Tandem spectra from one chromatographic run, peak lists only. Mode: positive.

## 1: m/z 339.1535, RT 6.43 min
m/z 111.045, intensity 5
m/z 121.118, intensity 6
m/z 122.115, intensity 6
m/z 123.088, intensity 7
m/z 147.014, intensity 6
m/z 147.082, intensity 5
m/z 155.111, intensity 6
m/z 159.124, intensity 5
m/z 176.986, intensity 6
m/z 177.123, intensity 11
m/z 179.126, intensity 6
m/z 180.110, intensity 8
m/z 182.113, intensity 6
m/z 195.094, intensity 7
m/z 207.139, intensity 5
m/z 251.050, intensity 7
m/z 264.224, intensity 6
m/z 273.147, intensity 6
m/z 277.035, intensity 5
m/z 291.197, intensity 6
m/z 292.203, intensity 5
m/z 294.222, intensity 5
m/z 298.117, intensity 7
m/z 314.685, intensity 5
m/z 319.224, intensity 7
m/z 337.153, intensity 100
m/z 337.237, intensity 16
m/z 339.154, intensity 26

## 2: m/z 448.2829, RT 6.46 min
m/z 129.068, intensity 8
m/z 137.058, intensity 13
m/z 141.071, intensity 8
m/z 149.111, intensity 9
m/z 157.099, intensity 17
m/z 173.130, intensity 10
m/z 175.075, intensity 13
m/z 187.147, intensity 10
m/z 201.101, intensity 8
m/z 203.105, intensity 22
m/z 225.125, intensity 9
m/z 229.120, intensity 11
m/z 234.128, intensity 13
m/z 253.190, intensity 10
m/z 254.204, intensity 11
m/z 257.155, intensity 8
m/z 263.175, intensity 11
m/z 281.193, intensity 13
m/z 299.094, intensity 8
m/z 299.201, intensity 100
m/z 300.205, intensity 41
m/z 301.215, intensity 10
m/z 317.211, intensity 33
m/z 387.256, intensity 9
m/z 409.357, intensity 15
m/z 432.204, intensity 9
m/z 433.268, intensity 8
m/z 446.297, intensity 9

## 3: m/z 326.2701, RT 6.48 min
m/z 95.055, intensity 8
m/z 100.994, intensity 7
m/z 105.072, intensity 7
m/z 121.072, intensity 9
m/z 130.156, intensity 8
m/z 143.086, intensity 7
m/z 158.976, intensity 7
m/z 165.090, intensity 8
m/z 168.038, intensity 11
m/z 174.096, intensity 7
m/z 177.020, intensity 7
m/z 183.102, intensity 100
m/z 184.106, intensity 19
m/z 193.164, intensity 11
m/z 194.080, intensity 8
m/z 225.122, intensity 9
m/z 257.140, intensity 11
m/z 266.152, intensity 8
m/z 278.145, intensity 8
m/z 280.240, intensity 7
m/z 283.099, intensity 7
m/z 286.311, intensity 14
m/z 292.183, intensity 7
m/z 294.207, intensity 8
m/z 301.888, intensity 7
m/z 309.251, intensity 7
m/z 315.182, intensity 8
m/z 324.223, intensity 7

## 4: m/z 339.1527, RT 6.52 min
m/z 105.066, intensity 5
m/z 121.102, intensity 6
m/z 135.113, intensity 5
m/z 144.095, intensity 4
m/z 159.079, intensity 4
m/z 193.117, intensity 5
m/z 195.102, intensity 5
m/z 201.163, intensity 5
m/z 207.099, intensity 67
m/z 208.107, intensity 8
m/z 209.013, intensity 5
m/z 223.040, intensity 5
m/z 233.225, intensity 5
m/z 237.079, intensity 5
m/z 261.225, intensity 4
m/z 262.225, intensity 5
m/z 264.178, intensity 6
m/z 279.188, intensity 6
m/z 288.116, intensity 7
m/z 314.974, intensity 4
m/z 319.226, intensity 5
m/z 320.234, intensity 5
m/z 335.822, intensity 6
m/z 336.884, intensity 4
m/z 337.154, intensity 100
m/z 337.204, intensity 9
m/z 337.234, intensity 12
m/z 339.151, intensity 63

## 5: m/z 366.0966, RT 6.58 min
m/z 111.055, intensity 42
m/z 122.103, intensity 40
m/z 123.113, intensity 38
m/z 125.063, intensity 38
m/z 135.117, intensity 75
m/z 143.086, intensity 40
m/z 147.117, intensity 88
m/z 149.137, intensity 48
m/z 153.058, intensity 42
m/z 161.132, intensity 100
m/z 165.166, intensity 64
m/z 171.113, intensity 39
m/z 194.054, intensity 66
m/z 201.160, intensity 41
m/z 203.052, intensity 42
m/z 229.196, intensity 40
m/z 233.232, intensity 66
m/z 243.213, intensity 73
m/z 259.252, intensity 71
m/z 271.125, intensity 41
m/z 285.272, intensity 42
m/z 286.311, intensity 58
m/z 313.281, intensity 59
m/z 322.091, intensity 41
m/z 324.223, intensity 51
m/z 363.263, intensity 49
m/z 364.098, intensity 58
m/z 364.228, intensity 41

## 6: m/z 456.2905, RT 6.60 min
m/z 119.082, intensity 19
m/z 135.115, intensity 18
m/z 141.070, intensity 18
m/z 142.080, intensity 16
m/z 147.119, intensity 20
m/z 150.125, intensity 13
m/z 157.101, intensity 27
m/z 160.091, intensity 16
m/z 161.062, intensity 13
m/z 161.129, intensity 15
m/z 175.111, intensity 50
m/z 192.137, intensity 38
m/z 211.088, intensity 54
m/z 213.086, intensity 17
m/z 228.117, intensity 23
m/z 230.109, intensity 21
m/z 324.222, intensity 13
m/z 351.199, intensity 12
m/z 352.281, intensity 13
m/z 406.250, intensity 100
m/z 407.251, intensity 41
m/z 408.247, intensity 44
m/z 424.034, intensity 17
m/z 424.260, intensity 54
m/z 438.278, intensity 52
m/z 439.280, intensity 13
m/z 454.309, intensity 12
m/z 456.286, intensity 88

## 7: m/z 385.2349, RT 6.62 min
m/z 169.081, intensity 12
m/z 184.005, intensity 8
m/z 189.166, intensity 9
m/z 210.892, intensity 8
m/z 212.151, intensity 7
m/z 221.157, intensity 18
m/z 225.101, intensity 9
m/z 230.039, intensity 11
m/z 239.126, intensity 7
m/z 242.179, intensity 9
m/z 256.145, intensity 9
m/z 261.118, intensity 7
m/z 267.214, intensity 8
m/z 281.190, intensity 7
m/z 289.217, intensity 7
m/z 295.153, intensity 7
m/z 313.062, intensity 7
m/z 314.243, intensity 8
m/z 327.239, intensity 9
m/z 329.261, intensity 8
m/z 333.237, intensity 9
m/z 335.719, intensity 7
m/z 339.137, intensity 12
m/z 366.273, intensity 7
m/z 367.271, intensity 7
m/z 383.208, intensity 18
m/z 383.329, intensity 9
m/z 385.235, intensity 100

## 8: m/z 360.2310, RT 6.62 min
m/z 117.028, intensity 6
m/z 123.077, intensity 5
m/z 145.093, intensity 5
m/z 147.116, intensity 4
m/z 149.061, intensity 7
m/z 163.150, intensity 5
m/z 191.147, intensity 5
m/z 197.133, intensity 5
m/z 223.135, intensity 7
m/z 226.959, intensity 5
m/z 227.088, intensity 6
m/z 234.137, intensity 5
m/z 238.112, intensity 4
m/z 243.140, intensity 5
m/z 254.285, intensity 5
m/z 259.253, intensity 7
m/z 273.226, intensity 5
m/z 277.246, intensity 5
m/z 301.141, intensity 5
m/z 301.216, intensity 38
m/z 301.255, intensity 6
m/z 302.218, intensity 9
m/z 303.234, intensity 6
m/z 329.720, intensity 5
m/z 343.198, intensity 4
m/z 343.297, intensity 4
m/z 345.247, intensity 7
m/z 360.230, intensity 100

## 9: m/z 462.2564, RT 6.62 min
m/z 104.056, intensity 7
m/z 141.029, intensity 7
m/z 157.050, intensity 8
m/z 169.048, intensity 7
m/z 187.043, intensity 7
m/z 205.067, intensity 6
m/z 209.087, intensity 7
m/z 213.138, intensity 7
m/z 251.018, intensity 6
m/z 261.987, intensity 9
m/z 296.179, intensity 7
m/z 297.060, intensity 7
m/z 305.045, intensity 7
m/z 325.208, intensity 9
m/z 331.051, intensity 7
m/z 331.225, intensity 9
m/z 387.241, intensity 7
m/z 388.041, intensity 12
m/z 403.247, intensity 9
m/z 417.236, intensity 6
m/z 429.062, intensity 8
m/z 430.050, intensity 9
m/z 431.067, intensity 7
m/z 441.291, intensity 9
m/z 442.314, intensity 7
m/z 447.285, intensity 6
m/z 460.259, intensity 100
m/z 462.258, intensity 27

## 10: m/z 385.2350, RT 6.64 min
m/z 86.904, intensity 7
m/z 107.969, intensity 7
m/z 108.056, intensity 11
m/z 186.986, intensity 8
m/z 189.128, intensity 9
m/z 214.920, intensity 7
m/z 217.116, intensity 9
m/z 225.161, intensity 10
m/z 231.087, intensity 8
m/z 241.196, intensity 8
m/z 246.187, intensity 7
m/z 251.129, intensity 12
m/z 270.244, intensity 7
m/z 294.190, intensity 7
m/z 304.247, intensity 11
m/z 305.212, intensity 7
m/z 319.168, intensity 8
m/z 320.055, intensity 7
m/z 321.163, intensity 8
m/z 324.101, intensity 9
m/z 325.212, intensity 8
m/z 329.240, intensity 7
m/z 365.680, intensity 9
m/z 383.213, intensity 16
m/z 383.244, intensity 11
m/z 383.278, intensity 8
m/z 383.337, intensity 8
m/z 385.234, intensity 100

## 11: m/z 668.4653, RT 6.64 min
m/z 271.112, intensity 2
m/z 331.224, intensity 32
m/z 332.228, intensity 4
m/z 360.230, intensity 100
m/z 361.232, intensity 33
m/z 362.234, intensity 3

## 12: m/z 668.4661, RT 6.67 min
m/z 331.225, intensity 26
m/z 332.227, intensity 11
m/z 333.231, intensity 2
m/z 360.230, intensity 100
m/z 361.234, intensity 27
m/z 362.235, intensity 5

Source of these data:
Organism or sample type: Cyanobacteria
Instrument: maXis
Study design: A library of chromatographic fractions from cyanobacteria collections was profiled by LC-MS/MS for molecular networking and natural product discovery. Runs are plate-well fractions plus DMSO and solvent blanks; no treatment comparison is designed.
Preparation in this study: Cyanobacterial extracts fractionated in 96-well plates, analyzed by LC-ESI-qToF MS/MS on a maXis instrument.
Method: LC-ESI-qToF MS/MS, maXis
Dataset: Cyanobacteria
